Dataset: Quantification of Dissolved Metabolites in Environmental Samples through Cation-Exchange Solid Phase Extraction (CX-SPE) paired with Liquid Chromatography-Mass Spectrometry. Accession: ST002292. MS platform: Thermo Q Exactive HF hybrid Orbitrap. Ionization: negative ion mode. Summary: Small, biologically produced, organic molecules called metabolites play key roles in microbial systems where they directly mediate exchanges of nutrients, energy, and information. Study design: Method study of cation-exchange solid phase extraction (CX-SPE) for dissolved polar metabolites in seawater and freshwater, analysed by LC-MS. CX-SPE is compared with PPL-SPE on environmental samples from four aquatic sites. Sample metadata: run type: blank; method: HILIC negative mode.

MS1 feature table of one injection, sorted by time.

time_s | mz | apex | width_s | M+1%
91 | 217.144 | 7.9e4 | 5 | -
91 | 129.055 | 7.5e4 | 85 | -
92 | 173.083 | 3.2e5 | 17 | -
92 | 184.062 | 1.7e5 | 12 | -
92 | 210.078 | 1.5e5 | 11 | -
92 | 301.055 | 1.5e5 | 6 | -
92 | 279.034 | 1.3e5 | 6 | -
93 | 183.139 | 2.6e5 | 13 | -
93 | 69.008 | 1.9e5 | 7 | -
93 | 149.978 | 1.9e5 | 7 | -
93 | 256.087 | 1.5e5 | 84 | -
93 | 194.046 | 1.4e5 | 6 | -
93 | 84.008 | 1.3e5 | 129 | -
93 | 209.097 | 1.2e5 | 5 | -
93 | 243.102 | 9.6e4 | 12 | -
93 | 115.039 | 9.2e4 | 6 | -
94 | 199.134 | 2.6e5 | 11 | -
94 | 211.911 | 1.9e5 | 6 | -
94 | 339.201 | 1.8e5 | 8 | -
94 | 160.051 | 1.5e5 | 17 | -
95 | 211.134 | 3.2e5 | 10 | -
95 | 197.020 | 2.4e5 | 7 | -
95 | 188.096 | 1.8e5 | 8 | -
95 | 191.107 | 1.6e5 | 6 | -
96 | 116.933 | 2.6e5 | 40 | -
96 | 211.067 | 2.2e5 | 9 | -
97 | 283.629 | 2.9e5 | 14 | -
97 | 189.078 | 2.8e5 | 16 | -
97 | 63.961 | 2.8e5 | 5 | -
97 | 67.029 | 2.7e5 | 6 | -
97 | 123.067 | 2.5e5 | 17 | -
97 | 201.149 | 1.8e5 | 19 | -
97 | 160.062 | 1.7e5 | 16 | -
97 | 91.980 | 1.7e5 | 11 | -
97 | 134.072 | 1.7e5 | 19 | -
97 | 110.024 | 1.5e5 | 10 | -
97 | 104.024 | 1.3e5 | 17 | -
97 | 190.073 | 1.2e5 | 19 | -
97 | 134.059 | 1.2e5 | 15 | -
98 | 198.078 | 3.1e5 | 13 | -
98 | 175.062 | 3.0e5 | 16 | -
98 | 61.116 | 3.0e5 | 19 | -
98 | 116.024 | 2.7e5 | 17 | -
98 | 99.019 | 2.7e5 | 23 | -
98 | 200.094 | 2.3e5 | 8 | -
98 | 381.204 | 2.2e5 | 15 | -
98 | 107.037 | 2.1e5 | 8 | -
98 | 138.019 | 2.1e5 | 8 | -
98 | 167.053 | 1.8e5 | 37 | -
98 | 173.046 | 1.7e5 | 10 | -
98 | 61.027 | 1.6e5 | 18 | -
99 | 325.185 | 2.6e5 | 37 | -
99 | 146.097 | 2.2e5 | 10 | -
99 | 168.058 | 2.0e5 | 20 | -
99 | 219.102 | 1.9e5 | 12 | -
99 | 287.039 | 1.9e5 | 6 | -
99 | 92.049 | 3.3e5 | 13 | -
99 | 121.029 | 3.1e5 | 10 | -
99 | 227.216 | 2.8e5 | 5 | -
99 | 238.109 | 2.8e5 | 129 | -
99 | 98.024 | 2.5e5 | 155 | -
99 | 355.099 | 1.7e5 | 107 | -
99 | 61.998 | 1.7e5 | 18 | -
100 | 169.086 | 2.2e5 | 9 | -
100 | 224.013 | 1.7e5 | 15 | -
100 | 211.786 | 1.3e5 | 6 | -
100 | 61.036 | 1.2e5 | 9 | -
102 | 74.024 | 1.1e5 | 15 | -
102 | 153.037 | 1.0e5 | 5 | -
102 | 140.071 | 8.6e4 | 23 | -
103 | 284.268 | 3.2e5 | 132 | -
103 | 336.328 | 2.9e5 | 93 | 32
103 | 61.017 | 1.5e5 | 4 | -
103 | 167.107 | 9.5e4 | 11 | -
104 | 155.107 | 2.9e5 | 12 | -
104 | 231.992 | 1.8e5 | 4 | -
104 | 134.071 | 1.6e5 | 20 | -
104 | 168.102 | 1.6e5 | 5 | -
104 | 96.984 | 1.5e5 | 53 | -
104 | 99.055 | 8.5e4 | 5 | -
104 | 202.993 | 8.3e4 | 5 | -
104 | 138.030 | 6.1e4 | 14 | -
105 | 201.113 | 2.3e5 | 8 | -
105 | 193.087 | 1.0e5 | 8 | -
105 | 230.105 | 4.7e4 | 12 | -
106 | 162.067 | 2.4e5 | 18 | -
106 | 144.056 | 2.1e5 | 20 | -
106 | 156.996 | 2.1e5 | 8 | -
106 | 205.087 | 2.0e5 | 9 | -
106 | 198.078 | 1.9e5 | 21 | -
106 | 89.013 | 1.8e5 | 13 | -
106 | 123.067 | 1.6e5 | 5 | -
106 | 162.078 | 1.5e5 | 5 | -
106 | 165.019 | 1.5e5 | 7 | -
106 | 135.055 | 1.3e5 | 4 | -
106 | 112.998 | 1.2e5 | 13 | -
106 | 160.051 | 1.2e5 | 22 | -
106 | 190.073 | 1.1e5 | 12 | -
106 | 158.046 | 1.1e5 | 21 | -
106 | 156.056 | 1.0e5 | 20 | -
106 | 146.035 | 1.0e5 | 12 | -
106 | 133.040 | 1.0e5 | 5 | -
106 | 188.094 | 9.8e4 | 19 | -
106 | 161.046 | 9.7e4 | 20 | -
106 | 201.089 | 9.3e4 | 7 | -
106 | 169.052 | 8.0e4 | 8 | -
106 | 188.057 | 7.6e4 | 10 | -
106 | 164.082 | 6.7e4 | 14 | -
106 | 162.959 | 6.6e4 | 13 | -
106 | 192.103 | 6.0e4 | 9 | -
106 | 122.071 | 5.5e4 | 12 | -
106 | 139.050 | 5.0e4 | 13 | -
107 | 215.002 | 1.1e5 | 7 | -
107 | 194.906 | 8.3e4 | 14 | -
107 | 133.059 | 6.2e4 | 14 | -
108 | 217.017 | 9.8e4 | 7 | -
108 | 139.975 | 5.2e4 | 12 | -
109 | 90.009 | 3.0e5 | 8 | -
109 | 175.097 | 1.1e5 | 18 | -
109 | 225.023 | 1.0e5 | 6 | -
109 | 211.007 | 9.4e4 | 6 | -
109 | 145.123 | 7.7e4 | 7 | -
109 | 229.145 | 6.8e4 | 8 | -
109 | 151.062 | 6.4e4 | 23 | -
109 | 84.044 | 5.8e4 | 8 | -
109 | 239.093 | 4.9e4 | 8 | -
109 | 118.029 | 2.2e5 | 6 | -
109 | 177.078 | 1.8e5 | 17 | -
109 | 108.019 | 1.7e5 | 5 | -
109 | 76.987 | 1.4e5 | 4 | -
109 | 67.029 | 1.4e5 | 26 | -
109 | 172.105 | 1.0e5 | 14 | -
109 | 182.990 | 8.6e4 | 6 | -
109 | 151.076 | 7.6e4 | 14 | -
109 | 141.055 | 6.8e4 | 9 | -
109 | 176.057 | 4.8e4 | 7 | -
109 | 129.030 | 4.3e4 | 11 | -
109 | 100.003 | 4.1e4 | 10 | -
110 | 180.030 | 9.6e4 | 6 | -
110 | 262.076 | 6.0e4 | 5 | -
110 | 214.145 | 4.4e4 | 6 | -
110 | 123.044 | 3.9e4 | 8 | -
111 | 61.002 | 2.4e5 | 4 | -
111 | 185.027 | 1.7e5 | 7 | -
111 | 229.063 | 8.2e4 | 16 | -
111 | 239.106 | 6.0e4 | 9 | -
111 | 139.076 | 5.9e4 | 8 | -
111 | 113.096 | 3.9e4 | 8 | -
112 | 185.064 | 2.2e5 | 6 | -
112 | 227.002 | 1.7e5 | 9 | -
112 | 207.012 | 1.4e5 | 6 | -
112 | 170.027 | 9.8e4 | 12 | -
112 | 107.049 | 5.6e4 | 11 | -
113 | 186.078 | 3.0e5 | 18 | -
113 | 122.035 | 2.3e5 | 4 | -
113 | 116.024 | 1.8e5 | 17 | -
113 | 104.024 | 1.0e5 | 8 | -
113 | 155.035 | 9.1e4 | 6 | -
113 | 216.089 | 9.1e4 | 17 | -
113 | 119.024 | 8.9e4 | 20 | -
113 | 92.032 | 8.6e4 | 19 | -
113 | 94.040 | 8.4e4 | 12 | -
113 | 152.035 | 8.3e4 | 19 | -
113 | 165.030 | 7.9e4 | 7 | -
113 | 224.093 | 7.0e4 | 15 | -
113 | 132.988 | 7.0e4 | 6 | -
113 | 191.094 | 6.7e4 | 8 | -
113 | 135.030 | 6.5e4 | 10 | -
113 | 199.073 | 5.7e4 | 10 | -
113 | 120.019 | 5.2e4 | 14 | -
113 | 161.060 | 4.8e4 | 6 | -
113 | 215.010 | 4.8e4 | 5 | -
113 | 139.112 | 4.6e4 | 6 | -
113 | 193.073 | 4.5e4 | 8 | -
113 | 179.057 | 4.3e4 | 6 | -
113 | 111.081 | 4.1e4 | 7 | -
113 | 300.171 | 3.9e4 | 7 | -
114 | 183.012 | 2.1e5 | 6 | -
114 | 191.071 | 1.5e5 | 7 | -
114 | 68.995 | 1.4e5 | 5 | -
114 | 271.098 | 9.7e4 | 7 | -
114 | 233.012 | 8.5e4 | 6 | -
114 | 289.044 | 5.9e4 | 8 | -
114 | 111.044 | 3.9e4 | 5 | -
115 | 188.035 | 1.3e5 | 6 | -
115 | 228.160 | 1.1e5 | 5 | -
115 | 200.986 | 6.5e4 | 6 | -
115 | 378.146 | 6.2e4 | 12 | -
115 | 420.141 | 5.1e4 | 7 | -
116 | 243.034 | 3.0e5 | 6 | -
116 | 141.091 | 2.1e5 | 14 | -
116 | 207.103 | 8.2e4 | 5 | -
116 | 179.071 | 6.8e4 | 12 | -
116 | 234.044 | 6.4e4 | 4 | -
117 | 154.087 | 1.9e5 | 25 | -
117 | 142.099 | 1.5e5 | 9 | -
117 | 150.059 | 1.4e5 | 5 | -
117 | 197.082 | 1.1e5 | 20 | -
117 | 111.019 | 9.1e4 | 24 | -
117 | 153.091 | 7.3e4 | 13 | -
